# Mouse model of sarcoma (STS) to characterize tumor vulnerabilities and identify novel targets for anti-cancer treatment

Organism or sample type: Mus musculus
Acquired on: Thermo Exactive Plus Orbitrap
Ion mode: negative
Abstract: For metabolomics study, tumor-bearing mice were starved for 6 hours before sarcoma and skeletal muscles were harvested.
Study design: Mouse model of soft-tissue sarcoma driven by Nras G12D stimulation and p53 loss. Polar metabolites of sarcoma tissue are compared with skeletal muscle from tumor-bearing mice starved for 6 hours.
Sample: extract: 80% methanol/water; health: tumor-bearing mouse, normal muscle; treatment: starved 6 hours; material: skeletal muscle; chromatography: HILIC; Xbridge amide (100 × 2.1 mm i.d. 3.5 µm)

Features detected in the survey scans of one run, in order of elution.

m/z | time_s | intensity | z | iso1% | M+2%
192.067 | 161 | 1.5e5 | - | - | -
83.014 | 161 | 1.4e5 | - | - | -
178.051 | 161 | 1.3e5 | - | - | -
833.521 | 161 | 1.3e5 | - | - | -
552.272 | 161 | 9.7e4 | - | - | -
460.302 | 161 | 9.5e4 | - | - | -
114.020 | 161 | 8.8e4 | - | - | -
265.075 | 161 | 8.2e4 | - | - | -
832.515 | 161 | 7.9e4 | - | - | -
180.061 | 161 | 7.3e4 | - | - | -
869.560 | 161 | 6.9e4 | - | - | -
319.096 | 161 | 6.0e4 | - | - | -
137.024 | 161 | 5.9e4 | - | - | -
131.071 | 161 | 5.7e4 | - | - | -
261.020 | 161 | 5.2e4 | - | - | -
758.502 | 161 | 4.9e4 | - | - | -
498.312 | 161 | 4.1e4 | - | - | -
782.502 | 161 | 3.9e4 | - | - | -
831.505 | 161 | 3.4e4 | - | - | -
132.049 | 161 | 1.3e4 | - | - | -
71.070 | 161 | 9.3e3 | - | - | -
283.264 | 162 | 2.1e5 | 1 | 19 | -
135.990 | 162 | 1.8e5 | - | - | -
251.202 | 162 | 1.7e5 | - | - | -
432.289 | 162 | 1.2e5 | - | - | -
621.337 | 162 | 1.1e5 | - | - | -
158.061 | 162 | 9.9e4 | - | - | -
470.263 | 162 | 8.7e4 | - | - | -
466.250 | 162 | 7.5e4 | - | - | -
468.247 | 162 | 6.5e4 | - | - | -
595.319 | 162 | 5.9e4 | - | - | -
514.284 | 162 | 4.1e4 | - | - | -
171.066 | 162 | 3.5e4 | - | - | -
409.236 | 162 | 3.0e4 | - | - | -
144.045 | 162 | 2.8e4 | - | - | -
151.040 | 162 | 1.2e4 | - | - | -
227.202 | 164 | 2.9e5 | 1 | 15 | -
103.004 | 164 | 1.4e5 | - | - | -
442.250 | 164 | 1.1e5 | - | - | -
406.273 | 164 | 8.2e4 | - | - | -
125.036 | 164 | 7.3e4 | - | - | -
221.030 | 164 | 6.1e4 | - | - | -
568.269 | 164 | 4.4e4 | - | - | -
142.973 | 164 | 3.4e4 | - | - | -
430.318 | 164 | 2.8e4 | - | - | -
162.839 | 164 | 2.1e4 | - | - | -
223.009 | 164 | 2.0e4 | - | - | -
602.302 | 165 | 2.4e5 | 1 | 39 | 30
444.247 | 165 | 5.1e4 | - | - | -
408.270 | 165 | 2.9e4 | - | - | -
158.082 | 165 | 2.8e4 | - | - | -
604.320 | 165 | 2.7e4 | - | - | -
190.055 | 165 | 2.1e4 | - | - | -
404.258 | 166 | 6.4e4 | - | - | -
75.009 | 166 | 5.7e4 | - | - | -
442.231 | 166 | 5.3e4 | - | - | -
98.025 | 166 | 2.6e4 | - | - | -
166.984 | 166 | 1.9e4 | - | - | -
578.302 | 167 | 3.3e5 | 1 | 35 | 31
225.186 | 167 | 2.3e5 | 1 | 14 | -
332.059 | 167 | 1.4e5 | - | - | -
602.346 | 167 | 1.1e5 | 1 | 34 | -
440.234 | 167 | 7.6e4 | - | - | -
96.970 | 167 | 5.3e4 | - | - | -
334.056 | 167 | 5.3e4 | - | - | -
168.999 | 167 | 4.8e4 | - | - | -
144.870 | 167 | 4.6e4 | - | - | -
263.135 | 167 | 4.4e4 | - | - | -
146.867 | 167 | 4.3e4 | - | - | -
580.319 | 167 | 4.2e4 | - | - | -
522.283 | 167 | 3.7e4 | - | - | -
520.268 | 167 | 3.5e4 | - | - | -
130.889 | 167 | 2.8e4 | - | - | -
129.092 | 167 | 2.7e4 | - | - | -
222.044 | 167 | 2.6e4 | - | - | -
135.895 | 167 | 2.4e4 | - | - | -
293.033 | 168 | 2.6e5 | - | - | -
134.895 | 168 | 2.2e5 | - | - | -
619.291 | 168 | 2.0e5 | 1 | 31 | 19
524.299 | 168 | 1.8e5 | 1 | 25 | 69
137.036 | 168 | 1.6e5 | - | - | -
558.316 | 168 | 1.4e5 | - | - | -
223.170 | 168 | 1.4e5 | - | - | -
528.309 | 168 | 1.0e5 | 1 | 16 | -
285.182 | 168 | 9.8e4 | - | - | -
514.307 | 168 | 9.5e4 | 1 | 33 | -
595.289 | 168 | 9.1e4 | - | - | -
261.138 | 168 | 7.9e4 | - | - | -
136.892 | 168 | 6.9e4 | - | - | -
256.077 | 168 | 6.0e4 | - | - | -
298.990 | 168 | 4.8e4 | - | - | -
96.960 | 168 | 4.2e4 | - | - | -
267.081 | 168 | 4.2e4 | - | - | -
116.072 | 168 | 4.0e4 | - | - | -
174.023 | 168 | 3.7e4 | - | - | -
490.330 | 168 | 3.0e4 | - | - | -
144.067 | 168 | 2.9e4 | - | - | -
315.193 | 168 | 1.5e4 | - | - | -
128.892 | 168 | 1.4e4 | - | - | -
283.082 | 169 | 2.8e5 | 1 | 16 | -
